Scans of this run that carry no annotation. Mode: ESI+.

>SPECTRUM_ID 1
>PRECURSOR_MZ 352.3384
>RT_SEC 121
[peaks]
mz:114.0743 height:9
mz:115.9481 height:9
mz:140.0883 height:9
mz:163.0706 height:8
mz:171.1498 height:10
mz:177.0312 height:11
mz:180.9035 height:8
mz:186.1669 height:9
mz:193.9286 height:11
mz:200.8485 height:11
mz:202.1200 height:9
mz:217.0844 height:9
mz:219.9738 height:13
mz:220.8405 height:9
mz:220.9229 height:9
mz:221.0246 height:9
mz:221.0406 height:8
mz:228.9406 height:9
mz:229.0306 height:8
mz:230.1233 height:11
mz:232.8578 height:13
mz:238.9384 height:10
mz:242.8082 height:8
mz:250.1731 height:8
mz:252.8223 height:9
mz:253.9895 height:9
mz:273.1785 height:8
mz:273.8873 height:9
mz:281.0892 height:10
mz:286.8883 height:10
mz:290.7988 height:9
mz:296.3525 height:8
mz:309.0988 height:11
mz:334.7834 height:8
mz:349.1828 height:100
mz:350.1865 height:34

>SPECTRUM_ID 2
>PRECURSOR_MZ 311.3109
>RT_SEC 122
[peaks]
mz:133.0591 height:37
mz:137.0536 height:31
mz:145.0948 height:52
mz:153.0486 height:93
mz:159.0761 height:33
mz:161.0552 height:50
mz:161.0902 height:81
mz:163.0699 height:68
mz:164.8692 height:59
mz:165.0507 height:100
mz:176.0304 height:32
mz:177.0496 height:49
mz:177.9029 height:34
mz:179.0655 height:52
mz:181.0451 height:66
mz:186.8998 height:30
mz:188.0663 height:37
mz:190.0433 height:36
mz:191.0293 height:43
mz:192.1086 height:39
mz:205.0450 height:46
mz:209.0406 height:52
mz:213.0864 height:42
mz:218.0175 height:44
mz:221.0813 height:32
mz:223.0538 height:37
mz:226.9950 height:32
mz:227.8815 height:31
mz:231.0607 height:35
mz:233.0420 height:38
mz:233.0763 height:45
mz:234.1071 height:30
mz:235.0582 height:37
mz:237.8761 height:66
mz:266.1585 height:30
mz:309.1786 height:52

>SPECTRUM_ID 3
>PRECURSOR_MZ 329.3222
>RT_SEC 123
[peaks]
mz:136.0726 height:62
mz:137.0537 height:51
mz:145.0963 height:57
mz:147.1120 height:50
mz:151.0707 height:47
mz:154.0813 height:51
mz:161.0547 height:85
mz:163.0335 height:50
mz:166.0805 height:54
mz:169.0448 height:56
mz:170.1120 height:66
mz:173.0913 height:51
mz:175.1068 height:62
mz:176.0274 height:60
mz:181.0823 height:60
mz:182.0760 height:52
mz:183.0756 height:49
mz:185.1278 height:59
mz:187.1074 height:59
mz:190.9282 height:66
mz:199.0716 height:77
mz:201.0871 height:94
mz:201.1216 height:62
mz:205.0470 height:56
mz:210.0857 height:83
mz:212.9845 height:49
mz:221.0781 height:100
mz:223.0604 height:60
mz:226.0665 height:53
mz:226.8158 height:47
mz:249.0360 height:50
mz:249.0729 height:71
mz:262.0385 height:50
mz:262.0757 height:62
mz:279.0886 height:45
mz:287.0991 height:48

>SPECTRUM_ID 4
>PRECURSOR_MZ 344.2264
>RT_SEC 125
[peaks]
mz:133.0810 height:65
mz:145.0967 height:42
mz:155.1062 height:28
mz:156.1033 height:27
mz:161.0539 height:34
mz:166.0929 height:39
mz:172.1279 height:26
mz:177.0874 height:36
mz:179.9239 height:26
mz:182.1138 height:31
mz:187.0920 height:27
mz:192.0942 height:29
mz:196.0564 height:34
mz:199.0742 height:30
mz:201.1230 height:43
mz:203.0649 height:36
mz:209.0343 height:28
mz:215.1080 height:26
mz:220.9875 height:27
mz:221.0781 height:54
mz:223.0959 height:40
mz:227.0497 height:34
mz:228.9653 height:47
mz:229.9689 height:43
mz:233.9311 height:30
mz:235.1499 height:30
mz:239.0646 height:28
mz:245.0766 height:27
mz:247.0197 height:32
mz:247.0938 height:32
mz:249.1099 height:52
mz:276.8935 height:100
mz:280.1310 height:27
mz:287.1421 height:29
mz:294.1064 height:29
mz:295.0908 height:28

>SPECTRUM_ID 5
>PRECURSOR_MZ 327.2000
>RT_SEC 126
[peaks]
mz:123.0383 height:18
mz:129.0650 height:17
mz:134.0559 height:19
mz:142.1166 height:22
mz:153.0497 height:30
mz:161.0543 height:26
mz:161.0925 height:27
mz:163.0236 height:17
mz:163.0704 height:31
mz:166.0495 height:20
mz:172.0730 height:21
mz:174.9857 height:24
mz:175.0718 height:36
mz:176.1020 height:20
mz:177.0503 height:17
mz:189.0876 height:39
mz:191.0637 height:22
mz:193.0789 height:30
mz:199.0679 height:22
mz:201.0424 height:26
mz:205.0463 height:22
mz:205.0847 height:18
mz:211.1406 height:18
mz:215.1037 height:25
mz:215.1392 height:22
mz:218.0423 height:21
mz:220.0564 height:28
mz:231.0441 height:22
mz:241.1908 height:23
mz:249.1840 height:18
mz:251.0854 height:20
mz:264.1584 height:18
mz:267.0824 height:18
mz:279.0916 height:100
mz:280.0936 height:39
mz:323.8010 height:18

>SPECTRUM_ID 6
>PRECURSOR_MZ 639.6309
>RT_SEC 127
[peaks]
mz:119.0290 height:23
mz:127.0882 height:17
mz:129.1028 height:13
mz:133.0438 height:34
mz:135.0226 height:15
mz:149.0405 height:15
mz:157.1353 height:23
mz:175.1473 height:15
mz:199.1833 height:13
mz:213.0037 height:10
mz:213.1975 height:9
mz:217.1008 height:8
mz:241.2330 height:12
mz:259.2417 height:9
mz:266.9747 height:9
mz:281.2650 height:13
mz:295.2776 height:11
mz:311.3111 height:100
mz:312.3163 height:26
mz:313.2906 height:13
mz:313.3105 height:22
mz:329.3217 height:82
mz:330.3271 height:24
mz:331.3013 height:15
mz:332.3021 height:9
mz:383.1203 height:11
mz:397.0316 height:9
mz:405.3241 height:13
mz:407.7569 height:12
mz:411.0812 height:9
mz:427.0214 height:10
mz:466.9712 height:9
mz:491.9442 height:9
mz:507.3157 height:10
mz:605.4299 height:17
mz:639.6332 height:23

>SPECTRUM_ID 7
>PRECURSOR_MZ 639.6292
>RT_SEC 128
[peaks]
mz:119.0279 height:44
mz:129.1039 height:11
mz:133.0094 height:10
mz:133.0448 height:42
mz:134.0439 height:10
mz:135.0238 height:9
mz:149.0393 height:29
mz:157.1361 height:32
mz:171.1515 height:12
mz:175.1461 height:10
mz:203.1768 height:10
mz:227.2134 height:21
mz:228.2166 height:10
mz:231.2104 height:14
mz:245.2283 height:12
mz:273.2585 height:13
mz:281.2647 height:10
mz:291.1219 height:11
mz:305.0998 height:10
mz:309.2953 height:18
mz:311.1691 height:14
mz:311.3102 height:100
mz:312.3109 height:36
mz:313.2935 height:15
mz:329.3217 height:78
mz:330.3241 height:23
mz:331.3011 height:12
mz:335.1883 height:11
mz:356.9093 height:12
mz:371.3139 height:28
mz:405.3161 height:14
mz:406.8493 height:10
mz:468.8929 height:12
mz:605.4269 height:12
mz:606.4285 height:19
mz:639.6342 height:16

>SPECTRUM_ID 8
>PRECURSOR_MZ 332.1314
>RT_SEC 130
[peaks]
mz:135.0752 height:42
mz:142.1174 height:28
mz:158.1110 height:26
mz:174.9865 height:26
mz:183.1433 height:43
mz:189.0856 height:65
mz:203.1374 height:22
mz:205.0440 height:26
mz:211.1402 height:47
mz:215.1348 height:24
mz:227.1955 height:45
mz:231.1332 height:39
mz:235.0546 height:24
mz:247.1304 height:33
mz:249.1451 height:65
mz:251.1602 height:50
mz:255.2287 height:27
mz:267.1581 height:24
mz:268.1151 height:29
mz:269.1009 height:63
mz:269.1845 height:90
mz:271.1098 height:23
mz:281.0993 height:30
mz:281.1735 height:47
mz:283.0785 height:38
mz:286.2111 height:100
mz:295.0793 height:37
mz:295.1152 height:23
mz:297.0943 height:47
mz:299.0560 height:34
mz:302.1016 height:31
mz:311.3093 height:35
mz:313.0903 height:30
mz:315.1102 height:40
mz:329.3232 height:62
mz:330.1287 height:27

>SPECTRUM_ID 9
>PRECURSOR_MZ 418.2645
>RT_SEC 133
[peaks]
mz:145.0804 height:73
mz:154.9628 height:44
mz:173.0532 height:43
mz:175.0355 height:35
mz:175.0726 height:42
mz:175.1062 height:36
mz:176.1009 height:37
mz:191.0676 height:48
mz:195.0828 height:62
mz:197.1247 height:67
mz:203.9458 height:100
mz:205.0109 height:68
mz:208.9018 height:41
mz:208.9470 height:35
mz:229.1164 height:49
mz:236.0890 height:42
mz:237.0385 height:38
mz:239.0327 height:37
mz:241.0561 height:45
mz:251.0326 height:49
mz:257.1129 height:51
mz:260.0870 height:37
mz:261.0712 height:60
mz:273.1088 height:67
mz:279.1007 height:48
mz:281.1142 height:43
mz:281.1783 height:45
mz:283.9055 height:81
mz:285.0927 height:42
mz:285.1500 height:45
mz:299.0880 height:38
mz:306.1028 height:49
mz:306.1322 height:39
mz:323.1206 height:39
mz:337.1281 height:43
mz:356.2143 height:50

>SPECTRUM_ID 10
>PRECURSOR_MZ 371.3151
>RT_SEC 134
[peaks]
mz:129.0491 height:58
mz:142.9327 height:96
mz:147.0738 height:65
mz:151.0357 height:77
mz:156.0615 height:63
mz:165.0497 height:88
mz:165.0851 height:91
mz:167.0625 height:96
mz:168.9402 height:56
mz:179.0737 height:55
mz:189.0490 height:59
mz:192.9559 height:93
mz:201.0128 height:94
mz:201.0491 height:82
mz:202.9524 height:100
mz:217.0844 height:99
mz:219.0611 height:62
mz:219.0978 height:62
mz:224.0092 height:95
mz:227.1044 height:69
mz:229.0820 height:75
mz:231.0623 height:62
mz:233.0755 height:62
mz:234.0396 height:55
mz:239.0697 height:55
mz:251.0903 height:60
mz:255.0991 height:88
mz:256.2591 height:98
mz:263.0883 height:76
mz:268.1898 height:60
mz:275.0516 height:56
mz:276.0241 height:71
mz:277.0750 height:62
mz:279.2142 height:56
mz:285.1098 height:60
mz:304.1228 height:55

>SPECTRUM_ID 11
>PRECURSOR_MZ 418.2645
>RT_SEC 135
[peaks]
mz:133.0812 height:85
mz:147.0744 height:47
mz:149.0179 height:37
mz:150.0213 height:27
mz:165.0860 height:22
mz:187.1051 height:29
mz:200.9911 height:25
mz:203.9453 height:100
mz:205.0933 height:24
mz:208.9037 height:30
mz:211.0351 height:33
mz:217.0824 height:34
mz:218.9716 height:27
mz:225.0374 height:25
mz:227.0346 height:24
mz:229.1148 height:26
mz:231.0968 height:28
mz:237.0509 height:23
mz:237.0918 height:39
mz:239.1059 height:28
mz:242.9901 height:28
mz:259.0500 height:34
mz:259.0912 height:26
mz:259.1318 height:23
mz:263.1241 height:30
mz:275.0910 height:29
mz:279.0642 height:24
mz:288.1297 height:28
mz:289.1396 height:35
mz:289.8471 height:25
mz:302.8531 height:31
mz:308.0520 height:34
mz:309.0921 height:24
mz:319.1117 height:43
mz:322.7883 height:26
mz:346.1724 height:23

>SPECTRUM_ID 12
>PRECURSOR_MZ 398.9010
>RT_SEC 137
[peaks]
mz:169.9976 height:21
mz:184.0150 height:23
mz:203.9465 height:79
mz:266.1674 height:21
mz:269.0601 height:100
mz:270.0635 height:21
mz:271.0558 height:30
mz:283.9041 height:42
mz:288.8571 height:23
mz:291.0463 height:46
mz:303.1298 height:22
mz:310.1571 height:91
mz:315.1595 height:27
mz:319.1774 height:27
mz:323.0737 height:24
mz:331.1177 height:24
mz:336.1577 height:19
mz:343.1191 height:27
mz:349.0890 height:20
mz:354.9932 height:45
mz:362.1247 height:22
mz:363.1054 height:40
mz:363.1433 height:24
mz:365.0895 height:22
mz:365.1213 height:21
mz:367.0645 height:24
mz:367.1067 height:19
mz:367.1380 height:36
mz:368.1028 height:19
mz:379.1006 height:29
mz:381.1173 height:27
mz:383.1350 height:29
mz:396.1644 height:20
mz:397.1112 height:19
mz:397.1575 height:19
mz:397.2011 height:18

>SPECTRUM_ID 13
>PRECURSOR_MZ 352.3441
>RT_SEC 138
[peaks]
mz:127.0878 height:5
mz:157.1358 height:5
mz:171.1517 height:5
mz:185.1675 height:3
mz:199.1833 height:4
mz:213.1991 height:6
mz:227.2150 height:4
mz:231.2104 height:4
mz:241.2320 height:5
mz:251.2708 height:4
mz:291.0479 height:4
mz:309.2964 height:6
mz:311.3114 height:98
mz:312.3137 height:24
mz:313.3132 height:4
mz:329.3222 height:100
mz:330.3246 height:21
mz:331.3230 height:6

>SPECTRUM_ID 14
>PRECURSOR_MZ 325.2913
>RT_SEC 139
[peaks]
mz:151.0688 height:15
mz:174.9875 height:59
mz:183.0967 height:72
mz:199.1631 height:19
mz:201.9869 height:16
mz:203.1014 height:13
mz:207.0971 height:13
mz:208.0938 height:14
mz:212.9881 height:45
mz:230.0209 height:15
mz:241.1053 height:16
mz:250.9990 height:14
mz:251.0521 height:15
mz:263.0163 height:19
mz:267.8973 height:15
mz:279.0927 height:99
mz:282.9511 height:14
mz:285.2775 height:100
mz:286.2791 height:22
mz:289.0323 height:16
mz:289.0709 height:20
mz:289.2010 height:37
mz:291.1243 height:15
mz:293.0291 height:13
mz:293.1010 height:15
mz:293.2074 height:14
mz:303.2858 height:21
mz:307.1127 height:24
mz:307.2085 height:25
mz:308.0405 height:13
mz:309.1381 height:13
mz:310.1326 height:18
mz:311.3138 height:66
mz:322.1261 height:23
mz:323.1068 height:14
mz:325.2906 height:98

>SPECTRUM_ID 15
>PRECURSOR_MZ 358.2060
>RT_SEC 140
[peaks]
mz:116.0472 height:39
mz:145.0950 height:26
mz:149.0534 height:27
mz:151.1055 height:29
mz:171.9740 height:23
mz:173.0915 height:25
mz:173.9632 height:22
mz:173.9806 height:24
mz:189.0883 height:22
mz:193.9911 height:30
mz:203.0698 height:27
mz:207.0641 height:27
mz:207.0970 height:33
mz:211.1388 height:26
mz:214.1049 height:100
mz:215.1105 height:26
mz:217.0847 height:27
mz:222.0790 height:22
mz:223.0747 height:22
mz:225.0829 height:28
mz:226.8695 height:23
mz:227.1043 height:25
mz:229.0827 height:40
mz:236.1000 height:26
mz:239.0501 height:42
mz:245.0398 height:26
mz:245.1133 height:24
mz:247.0910 height:32
mz:257.0792 height:24
mz:258.0044 height:27
mz:259.1295 height:37
mz:263.1245 height:51
mz:279.0452 height:24
mz:279.2124 height:32
mz:295.0620 height:26
mz:297.2290 height:25

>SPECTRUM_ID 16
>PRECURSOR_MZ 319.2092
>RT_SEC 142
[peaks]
mz:109.0592 height:21
mz:119.0821 height:33
mz:131.0798 height:32
mz:135.0759 height:26
mz:139.0677 height:29
mz:139.1088 height:20
mz:145.0961 height:37
mz:149.0899 height:100
mz:151.0703 height:27
mz:157.0976 height:20
mz:159.0761 height:31
mz:159.1111 height:53
mz:161.0918 height:21
mz:165.0855 height:34
mz:171.1105 height:27
mz:173.1275 height:21
mz:174.1312 height:23
mz:175.0692 height:75
mz:177.0860 height:75
mz:187.1437 height:37
mz:189.0879 height:22
mz:193.1178 height:22
mz:195.0959 height:31
mz:197.1284 height:32
mz:203.1377 height:28
mz:215.0683 height:21
mz:215.1384 height:43
mz:219.1698 height:20
mz:222.0454 height:20
mz:230.0098 height:24
mz:230.0976 height:21
mz:233.1496 height:50
mz:240.1015 height:22
mz:256.2627 height:44
mz:271.0764 height:27
mz:279.0883 height:37

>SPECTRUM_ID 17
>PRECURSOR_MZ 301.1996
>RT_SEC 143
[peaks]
mz:119.0801 height:42
mz:121.0229 height:42
mz:123.0764 height:42
mz:126.0490 height:44
mz:127.0338 height:57
mz:129.0637 height:44
mz:131.0802 height:91
mz:133.0954 height:100
mz:149.0893 height:61
mz:160.9849 height:72
mz:162.0491 height:42
mz:169.0822 height:46
mz:175.0310 height:50
mz:175.1053 height:64
mz:175.9948 height:42
mz:179.0285 height:90
mz:179.0983 height:46
mz:180.8635 height:73
mz:186.1007 height:44
mz:191.1021 height:74
mz:192.0379 height:59
mz:195.0617 height:43
mz:197.0539 height:43
mz:199.1654 height:60
mz:202.0900 height:62
mz:204.0382 height:66
mz:205.0792 height:88
mz:207.1342 height:52
mz:210.1239 height:69
mz:212.2312 height:47
mz:240.1346 height:45
mz:242.2455 height:52
mz:247.0947 height:46
mz:251.0690 height:50
mz:252.0674 height:44
mz:284.2920 height:67

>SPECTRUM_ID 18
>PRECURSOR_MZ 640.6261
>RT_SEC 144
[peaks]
mz:133.0441 height:4
mz:149.0407 height:3
mz:259.2401 height:2
mz:286.9466 height:1
mz:311.3112 height:15
mz:312.3128 height:4
mz:313.2915 height:2
mz:313.3248 height:1
mz:329.3211 height:9
mz:330.3235 height:2
mz:331.3196 height:2
mz:344.3062 height:2
mz:347.3332 height:2
mz:370.9868 height:1
mz:371.3155 height:4
mz:371.8622 height:2
mz:387.3102 height:5
mz:427.9176 height:2
mz:430.1345 height:1
mz:482.0122 height:2
mz:505.0096 height:1
mz:507.3199 height:6
mz:507.8073 height:3
mz:508.3210 height:4
mz:510.8648 height:2
mz:524.9678 height:1
mz:526.9805 height:1
mz:528.0698 height:2
mz:539.0381 height:2
mz:544.3024 height:1
mz:550.9955 height:2
mz:591.1442 height:1
mz:605.4310 height:6
mz:606.4316 height:6
mz:607.4318 height:4
mz:640.6343 height:100

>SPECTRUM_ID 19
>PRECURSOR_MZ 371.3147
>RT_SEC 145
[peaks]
mz:113.9580 height:38
mz:135.0745 height:42
mz:137.9767 height:39
mz:155.1012 height:36
mz:160.9846 height:100
mz:163.1072 height:41
mz:169.0979 height:39
mz:177.0495 height:58
mz:177.9882 height:49
mz:186.9188 height:39
mz:189.0862 height:41
mz:197.0202 height:33
mz:198.1461 height:56
mz:201.1223 height:42
mz:203.0996 height:36
mz:206.9520 height:43
mz:215.1016 height:33
mz:217.0044 height:39
mz:217.0829 height:72
mz:225.0388 height:36
mz:226.0683 height:44
mz:227.0672 height:37
mz:228.9644 height:50
mz:231.0973 height:44
mz:233.1149 height:49
mz:235.0950 height:40
mz:238.1944 height:93
mz:239.9350 height:56
mz:243.0638 height:37
mz:256.1343 height:47
mz:257.9464 height:40
mz:259.0942 height:34
mz:265.1057 height:35
mz:279.0906 height:36
mz:288.0923 height:44
mz:368.3892 height:48

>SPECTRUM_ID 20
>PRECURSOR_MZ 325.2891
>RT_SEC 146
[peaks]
mz:144.0878 height:19
mz:146.0173 height:19
mz:149.0180 height:28
mz:154.0418 height:22
mz:163.9270 height:19
mz:167.0655 height:20
mz:168.9205 height:20
mz:171.0756 height:24
mz:171.1123 height:26
mz:173.0547 height:20
mz:175.0714 height:31
mz:176.9897 height:22
mz:179.0669 height:21
mz:187.0708 height:31
mz:187.1094 height:27
mz:190.0822 height:20
mz:191.0512 height:25
mz:193.0820 height:24
mz:195.0771 height:31
mz:199.1700 height:20
mz:201.0428 height:19
mz:206.0485 height:19
mz:213.0892 height:20
mz:217.0452 height:34
mz:219.0537 height:24
mz:219.0987 height:26
mz:223.0891 height:24
mz:231.0630 height:21
mz:231.0976 height:28
mz:233.0408 height:19
mz:237.0155 height:19
mz:247.0910 height:24
mz:259.1289 height:26
mz:267.0825 height:22
mz:276.0858 height:37
mz:279.0908 height:100

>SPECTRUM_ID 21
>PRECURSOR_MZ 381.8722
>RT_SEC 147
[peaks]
mz:195.1173 height:27
mz:201.0871 height:27
mz:201.1169 height:25
mz:203.9451 height:35
mz:210.0700 height:27
mz:247.8968 height:25
mz:257.0746 height:34
mz:264.0052 height:26
mz:295.1930 height:48
mz:303.0670 height:32
mz:308.1177 height:26
mz:313.2029 height:30
mz:315.1198 height:31
mz:319.1180 height:46
mz:319.1740 height:49
mz:320.1767 height:50
mz:321.1295 height:32
mz:321.1682 height:25
mz:322.1325 height:25
mz:327.1419 height:34
mz:329.0581 height:25
mz:330.1521 height:100
mz:331.1627 height:32
mz:333.0942 height:76
mz:333.2939 height:31
mz:335.1479 height:29
mz:346.9873 height:27
mz:347.1894 height:26
mz:349.0900 height:34
mz:349.1266 height:56
mz:351.1043 height:43
mz:355.1923 height:33
mz:363.3067 height:49
mz:365.1789 height:26
mz:367.0976 height:30
mz:367.1383 height:45

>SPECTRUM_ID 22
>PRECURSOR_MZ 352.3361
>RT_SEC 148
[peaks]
mz:125.1254 height:25
mz:139.0325 height:34
mz:147.0746 height:30
mz:159.1123 height:35
mz:164.1007 height:25
mz:171.1510 height:29
mz:177.0539 height:29
mz:183.1512 height:29
mz:185.0064 height:33
mz:185.0906 height:45
mz:189.0870 height:31
mz:199.0818 height:32
mz:199.1073 height:54
mz:203.9897 height:26
mz:204.9898 height:25
mz:215.0321 height:30
mz:215.0664 height:32
mz:217.0820 height:30
mz:219.9720 height:29
mz:220.0550 height:29
mz:227.0491 height:28
mz:227.1978 height:100
mz:229.1191 height:32
mz:231.0995 height:32
mz:233.0786 height:26
mz:243.0980 height:25
mz:244.0224 height:26
mz:252.8707 height:33
mz:257.0771 height:37
mz:257.1183 height:27
mz:259.0926 height:30
mz:261.0857 height:26
mz:263.0849 height:37
mz:275.1272 height:34
mz:280.1320 height:45
mz:283.0940 height:31

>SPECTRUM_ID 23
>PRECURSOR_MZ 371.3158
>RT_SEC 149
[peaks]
mz:129.0484 height:4
mz:129.9659 height:7
mz:153.0682 height:5
mz:159.9756 height:9
mz:173.1295 height:5
mz:175.1107 height:4
mz:177.9857 height:5
mz:178.0541 height:4
mz:181.0781 height:5
mz:182.1481 height:16
mz:189.0876 height:4
mz:191.1025 height:6
mz:196.0138 height:6
mz:198.1437 height:6
mz:199.0685 height:5
mz:199.9820 height:4
mz:201.0157 height:5
mz:203.0665 height:8
mz:204.0982 height:5
mz:209.1597 height:5
mz:210.0791 height:7
mz:210.1452 height:100
mz:211.1479 height:17
mz:213.1229 height:7
mz:227.1021 height:6
mz:227.1718 height:6
mz:229.0829 height:6
mz:231.0955 height:5
mz:234.1169 height:5
mz:243.0619 height:4
mz:244.2000 height:9
mz:245.0758 height:5
mz:249.0730 height:5
mz:261.0211 height:4
mz:275.1263 height:6
mz:368.3856 height:6

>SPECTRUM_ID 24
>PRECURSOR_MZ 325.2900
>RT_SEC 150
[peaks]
mz:114.0857 height:9
mz:131.0800 height:12
mz:139.0697 height:9
mz:140.1015 height:12
mz:147.0750 height:10
mz:149.0896 height:17
mz:157.0956 height:9
mz:161.0534 height:13
mz:171.8729 height:13
mz:172.9696 height:9
mz:173.1268 height:11
mz:175.1037 height:8
mz:180.0629 height:8
mz:181.0398 height:10
mz:181.0990 height:10
mz:183.0768 height:13
mz:187.1438 height:9
mz:189.0337 height:9
mz:189.0869 height:9
mz:201.0421 height:14
mz:202.0458 height:9
mz:207.0627 height:11
mz:207.9344 height:10
mz:208.0090 height:9
mz:243.0031 height:13
mz:245.0927 height:10
mz:246.0745 height:10
mz:247.1341 height:8
mz:261.2152 height:11
mz:279.0912 height:100
mz:282.0083 height:10
mz:284.2971 height:12
mz:291.1078 height:9
mz:308.9451 height:8
mz:309.2121 height:10
mz:325.2894 height:12

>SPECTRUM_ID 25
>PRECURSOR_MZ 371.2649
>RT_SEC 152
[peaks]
mz:128.0643 height:5
mz:140.0638 height:3
mz:182.1493 height:35
mz:183.1540 height:4
mz:198.1434 height:4
mz:209.1607 height:6
mz:210.1449 height:100
mz:211.1475 height:17
mz:227.1721 height:6
mz:244.1995 height:7
mz:245.2028 height:3
mz:309.2134 height:3
mz:337.2125 height:5

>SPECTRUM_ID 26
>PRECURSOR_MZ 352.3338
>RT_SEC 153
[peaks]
mz:133.0963 height:44
mz:136.0685 height:34
mz:144.8622 height:33
mz:151.0025 height:51
mz:151.0309 height:32
mz:153.0639 height:38
mz:156.1237 height:39
mz:166.0802 height:47
mz:175.1123 height:34
mz:183.1127 height:33
mz:187.0883 height:32
mz:187.1070 height:32
mz:191.9937 height:42
mz:192.0829 height:32
mz:197.1273 height:32
mz:199.9774 height:35
mz:212.0095 height:42
mz:215.0659 height:58
mz:217.9543 height:34
mz:219.9867 height:32
mz:220.0913 height:53
mz:221.0880 height:32
mz:223.9741 height:33
mz:227.1981 height:100
mz:231.0977 height:41
mz:237.0513 height:33
mz:242.1525 height:32
mz:246.8955 height:34
mz:251.0102 height:32
mz:252.8526 height:37
mz:257.0415 height:45
mz:259.0540 height:36
mz:261.0167 height:33
mz:280.1272 height:49
mz:281.1365 height:48
mz:291.1230 height:51

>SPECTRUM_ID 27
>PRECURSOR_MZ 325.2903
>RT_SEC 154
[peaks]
mz:117.0676 height:14
mz:118.9948 height:15
mz:151.0706 height:14
mz:167.9165 height:13
mz:173.0923 height:14
mz:177.0150 height:16
mz:177.0488 height:22
mz:177.0862 height:22
mz:179.0661 height:14
mz:181.0949 height:13
mz:185.0551 height:25
mz:188.1089 height:18
mz:191.0294 height:18
mz:197.0418 height:21
mz:201.0430 height:54
mz:201.0858 height:22
mz:203.0648 height:23
mz:203.1021 height:22
mz:207.0238 height:15
mz:207.0596 height:14
mz:207.0977 height:15
mz:209.0392 height:39
mz:212.9870 height:16
mz:215.1028 height:19
mz:216.0614 height:16
mz:217.0812 height:34
mz:219.0959 height:24
mz:225.0381 height:18
mz:229.1176 height:14
mz:231.0277 height:21
mz:237.1186 height:13
mz:245.0781 height:14
mz:268.0051 height:15
mz:279.0899 height:100
mz:280.0958 height:36
mz:294.2018 height:17

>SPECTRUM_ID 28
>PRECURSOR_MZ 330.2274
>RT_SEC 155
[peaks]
mz:116.0476 height:11
mz:135.1117 height:10
mz:144.0266 height:10
mz:174.9885 height:36
mz:184.0992 height:13
mz:189.0857 height:29
mz:213.9879 height:10
mz:215.1418 height:14
mz:223.0597 height:17
mz:227.1970 height:19
mz:231.1364 height:14
mz:233.0442 height:10
mz:253.1049 height:10
mz:255.2284 height:18
mz:256.0794 height:14
mz:263.0894 height:12
mz:266.1043 height:12
mz:269.1005 height:12
mz:273.1075 height:11
mz:281.0471 height:12
mz:284.1108 height:10
mz:285.2765 height:39
mz:286.2800 height:23
mz:289.2026 height:12
mz:294.2054 height:10
mz:297.0957 height:10
mz:311.3110 height:25
mz:312.2155 height:11
mz:312.3121 height:17
mz:315.1076 height:14
mz:316.1426 height:10
mz:326.2930 height:12
mz:328.1404 height:13
mz:328.1777 height:10
mz:328.3404 height:23
mz:330.2265 height:100

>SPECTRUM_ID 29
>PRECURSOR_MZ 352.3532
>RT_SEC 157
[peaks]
mz:125.1264 height:9
mz:127.0872 height:24
mz:129.1032 height:5
mz:141.1038 height:11
mz:143.1192 height:8
mz:157.1357 height:13
mz:161.1303 height:5
mz:161.9456 height:5
mz:171.1515 height:12
mz:185.1679 height:14
mz:189.1626 height:7
mz:191.0287 height:5
mz:199.1830 height:13
mz:211.1846 height:5
mz:213.1994 height:11
mz:217.1949 height:6
mz:219.9719 height:8
mz:227.1965 height:7
mz:227.2168 height:16
mz:231.2096 height:10
mz:241.2310 height:22
mz:247.0931 height:6
mz:251.2698 height:6
mz:253.2334 height:6
mz:255.2464 height:21
mz:259.2409 height:9
mz:281.2650 height:7
mz:283.2808 height:12
mz:291.0469 height:11
mz:301.2904 height:8
mz:309.2935 height:13
mz:310.2996 height:5
mz:311.3109 height:100
mz:312.3130 height:27
mz:329.3224 height:87
mz:330.3266 height:17

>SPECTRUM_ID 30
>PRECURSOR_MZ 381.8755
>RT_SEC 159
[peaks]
mz:173.1236 height:34
mz:184.9585 height:38
mz:185.0766 height:45
mz:195.1186 height:100
mz:196.1208 height:75
mz:214.1397 height:34
mz:227.1244 height:52
mz:227.2367 height:34
mz:238.0630 height:32
mz:250.0846 height:52
mz:267.8409 height:35
mz:270.0446 height:39
mz:270.9438 height:38
mz:283.1046 height:38
mz:285.1113 height:66
mz:286.0447 height:39
mz:288.0233 height:42
mz:295.1923 height:64
mz:300.0864 height:34
mz:309.0223 height:40
mz:319.1720 height:35
mz:320.1797 height:36
mz:321.1307 height:44
mz:330.1552 height:80
mz:333.0976 height:37
mz:340.1382 height:37
mz:345.0947 height:35
mz:349.1271 height:39
mz:349.1656 height:47
mz:351.1077 height:39
mz:351.1452 height:36
mz:355.1952 height:49
mz:362.1222 height:34
mz:365.1211 height:83
mz:367.1369 height:52
mz:367.2352 height:45

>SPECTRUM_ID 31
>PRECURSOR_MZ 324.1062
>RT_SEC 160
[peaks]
mz:140.0644 height:3
mz:169.1293 height:4
mz:172.1289 height:3
mz:174.9865 height:7
mz:183.0969 height:12
mz:248.0897 height:5
mz:264.0819 height:4
mz:274.0687 height:100
mz:275.0731 height:9
mz:279.0906 height:17
mz:280.0923 height:4
mz:285.2759 height:20
mz:286.2804 height:7
mz:292.0792 height:10
mz:303.1328 height:4
mz:303.2897 height:3
mz:307.2089 height:5
mz:321.1749 height:4
mz:324.1080 height:4

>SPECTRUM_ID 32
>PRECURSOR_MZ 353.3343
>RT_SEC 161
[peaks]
mz:128.0909 height:20
mz:161.0906 height:24
mz:161.9560 height:17
mz:164.0661 height:17
mz:166.0800 height:20
mz:168.9765 height:19
mz:169.0121 height:18
mz:172.8692 height:31
mz:173.0939 height:23
mz:173.9145 height:17
mz:175.0705 height:17
mz:181.0777 height:17
mz:189.1218 height:27
mz:190.8682 height:23
mz:191.1125 height:32
mz:192.0329 height:24
mz:194.0435 height:100
mz:197.0890 height:29
mz:201.9903 height:23
mz:208.0954 height:26
mz:209.8648 height:18
mz:213.9397 height:19
mz:215.1118 height:24
mz:217.0859 height:36
mz:226.0907 height:31
mz:227.1992 height:27
mz:229.1189 height:30
mz:239.0659 height:27
mz:241.0854 height:18
mz:255.0996 height:28
mz:257.1140 height:25
mz:258.0451 height:20
mz:274.0688 height:17
mz:280.1305 height:20
mz:300.1201 height:18
mz:307.1332 height:24

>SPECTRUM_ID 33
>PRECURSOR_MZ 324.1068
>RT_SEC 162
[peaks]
mz:121.0596 height:17
mz:145.0978 height:26
mz:149.0182 height:24
mz:158.0546 height:28
mz:169.0935 height:12
mz:173.0561 height:16
mz:176.0652 height:18
mz:177.0862 height:19
mz:180.0270 height:13
mz:185.1299 height:11
mz:186.0504 height:23
mz:190.0808 height:21
mz:191.0304 height:17
mz:199.1654 height:14
mz:199.9739 height:16
mz:201.0423 height:43
mz:203.0653 height:42
mz:205.0407 height:15
mz:205.0635 height:13
mz:207.0604 height:16
mz:218.0775 height:51
mz:221.0759 height:13
mz:229.0447 height:13
mz:231.0597 height:23
mz:237.1811 height:12
mz:241.0958 height:12
mz:241.1514 height:12
mz:242.0395 height:12
mz:245.1097 height:12
mz:246.0741 height:29
mz:274.0697 height:89
mz:275.0806 height:12
mz:279.0920 height:100
mz:280.0945 height:22
mz:288.1926 height:12
mz:292.0799 height:31

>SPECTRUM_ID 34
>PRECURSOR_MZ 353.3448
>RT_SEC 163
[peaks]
mz:127.0878 height:7
mz:171.1512 height:4
mz:199.1832 height:6
mz:213.1993 height:7
mz:227.2156 height:4
mz:241.2313 height:6
mz:245.2263 height:3
mz:255.2492 height:3
mz:259.2430 height:6
mz:291.0475 height:4
mz:301.2911 height:3
mz:309.2953 height:8
mz:310.2964 height:3
mz:311.3111 height:86
mz:312.3136 height:29
mz:313.3112 height:4
mz:329.3217 height:100
mz:330.3247 height:26
mz:331.3232 height:5
mz:353.3403 height:11

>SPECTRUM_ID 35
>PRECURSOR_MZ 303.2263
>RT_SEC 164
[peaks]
mz:113.0542 height:30
mz:118.0412 height:24
mz:120.0761 height:22
mz:122.9464 height:21
mz:135.0755 height:21
mz:139.0328 height:38
mz:142.0446 height:20
mz:144.0769 height:20
mz:149.0540 height:23
mz:151.0699 height:100
mz:155.0818 height:22
mz:155.9818 height:20
mz:156.0740 height:26
mz:160.0694 height:28
mz:160.9635 height:21
mz:161.0572 height:22
mz:161.0916 height:29
mz:166.1168 height:21
mz:169.0808 height:93
mz:169.0977 height:34
mz:171.0897 height:30
mz:171.8603 height:21
mz:173.1307 height:21
mz:175.1078 height:20
mz:177.0734 height:25
mz:191.1014 height:30
mz:193.0799 height:25
mz:201.0532 height:38
mz:208.8789 height:20
mz:213.8521 height:21
mz:215.8387 height:26
mz:223.0948 height:25
mz:226.8684 height:26
mz:227.1979 height:33
mz:257.0929 height:23
mz:282.1131 height:22

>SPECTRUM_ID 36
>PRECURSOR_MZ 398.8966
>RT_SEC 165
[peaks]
mz:141.9527 height:28
mz:169.9969 height:53
mz:184.0132 height:23
mz:185.0805 height:22
mz:189.1062 height:33
mz:203.9455 height:100
mz:234.0526 height:22
mz:238.1047 height:27
mz:241.0781 height:37
mz:266.1669 height:51
mz:277.1584 height:23
mz:280.0528 height:27
mz:283.9053 height:100
mz:291.0475 height:37
mz:295.1129 height:24
mz:307.1166 height:23
mz:309.0945 height:32
mz:310.1551 height:87
mz:311.1619 height:39
mz:313.1705 height:25
mz:320.2378 height:30
mz:335.1882 height:25
mz:349.1275 height:24
mz:350.1334 height:28
mz:354.9930 height:50
mz:363.1080 height:25
mz:363.1431 height:65
mz:365.1240 height:44
mz:365.1540 height:27
mz:367.1004 height:23
mz:367.1379 height:27
mz:379.1360 height:22
mz:381.1175 height:35
mz:381.1525 height:29
mz:395.1292 height:22
mz:397.2451 height:27

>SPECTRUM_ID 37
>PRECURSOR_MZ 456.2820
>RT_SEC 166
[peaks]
mz:172.1289 height:25
mz:315.1820 height:16
mz:323.1470 height:7
mz:331.8659 height:8
mz:337.1744 height:8
mz:338.8374 height:7
mz:339.0005 height:7
mz:341.8721 height:8
mz:341.9044 height:10
mz:342.8756 height:9
mz:343.9637 height:10
mz:345.1918 height:8
mz:356.8953 height:8
mz:405.1205 height:8
mz:405.1509 height:9
mz:411.2213 height:46
mz:412.2234 height:11
mz:413.2342 height:11
mz:414.8394 height:8
mz:415.2132 height:7
mz:416.2009 height:9
mz:416.2150 height:12
mz:419.0945 height:7
mz:420.1228 height:8
mz:421.1150 height:9
mz:422.7998 height:7
mz:423.0925 height:11
mz:423.1642 height:10
mz:424.1281 height:8
mz:432.1877 height:7
mz:435.1397 height:7
mz:439.0355 height:7
mz:439.1530 height:7
mz:441.1353 height:8
mz:454.1677 height:9
mz:456.2793 height:100

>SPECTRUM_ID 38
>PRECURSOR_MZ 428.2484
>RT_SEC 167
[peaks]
mz:141.9661 height:74
mz:155.0674 height:51
mz:155.9801 height:89
mz:184.0281 height:51
mz:195.1122 height:46
mz:197.0506 height:69
mz:199.0916 height:65
mz:205.0816 height:62
mz:210.1013 height:51
mz:214.9396 height:79
mz:219.0617 height:53
mz:220.8573 height:45
mz:224.9798 height:47
mz:226.1212 height:45
mz:227.0352 height:50
mz:228.0469 height:47
mz:229.1172 height:55
mz:237.9657 height:47
mz:243.0988 height:80
mz:245.0779 height:45
mz:252.0716 height:63
mz:256.2605 height:100
mz:257.1514 height:88
mz:273.1086 height:52
mz:274.1198 height:51
mz:303.0839 height:62
mz:310.9926 height:49
mz:312.2095 height:47
mz:314.0255 height:50
mz:329.1373 height:86
mz:336.8603 height:90
mz:347.1084 height:61
mz:354.8746 height:81
mz:374.8816 height:46
mz:381.1479 height:46
mz:411.2249 height:62

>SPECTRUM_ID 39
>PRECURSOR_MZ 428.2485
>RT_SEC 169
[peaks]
mz:131.0628 height:70
mz:147.0452 height:47
mz:155.0663 height:100
mz:165.0458 height:44
mz:169.9978 height:63
mz:172.1294 height:41
mz:189.0843 height:44
mz:196.0139 height:76
mz:212.9870 height:50
mz:227.1043 height:46
mz:232.1115 height:40
mz:233.0410 height:49
mz:238.1349 height:54
mz:242.9199 height:40
mz:243.1057 height:56
mz:249.0756 height:40
mz:252.0728 height:46
mz:253.0721 height:41
mz:256.2617 height:62
mz:263.0984 height:51
mz:271.1284 height:42
mz:273.8537 height:43
mz:282.2785 height:42
mz:291.8628 height:41
mz:295.1180 height:43
mz:310.1561 height:42
mz:311.0917 height:50
mz:315.0867 height:44
mz:322.1453 height:43
mz:327.1271 height:48
mz:336.8629 height:72
mz:338.0635 height:45
mz:338.8572 height:46
mz:347.1094 height:45
mz:354.8718 height:48
mz:382.1081 height:41

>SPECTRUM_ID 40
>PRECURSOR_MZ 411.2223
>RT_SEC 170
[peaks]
mz:155.1011 height:42
mz:155.9803 height:62
mz:165.0861 height:53
mz:168.0023 height:40
mz:169.9985 height:100
mz:173.0906 height:60
mz:184.0147 height:64
mz:190.9983 height:40
mz:193.0259 height:49
mz:195.9576 height:40
mz:198.0307 height:45
mz:207.0629 height:36
mz:212.0450 height:90
mz:213.0471 height:37
mz:215.0296 height:36
mz:225.1567 height:34
mz:226.0621 height:59
mz:229.1206 height:41
mz:230.0764 height:41
mz:233.0799 height:46
mz:238.0494 height:37
mz:247.0977 height:36
mz:247.1269 height:57
mz:259.1308 height:42
mz:269.1136 height:45
mz:271.0962 height:41
mz:281.0594 height:39
mz:287.1241 height:48
mz:295.1172 height:43
mz:322.2101 height:42
mz:323.2222 height:36
mz:327.2070 height:46
mz:328.0461 height:39
mz:336.8594 height:41
mz:337.1428 height:36
mz:359.0759 height:42

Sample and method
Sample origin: Aspergillus fumigatus
Mass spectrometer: impact II
Medium: AF6
Strain: CBS144.89
Dataset: Aspergillus fumigatus CBS144.89 in different media
Accession: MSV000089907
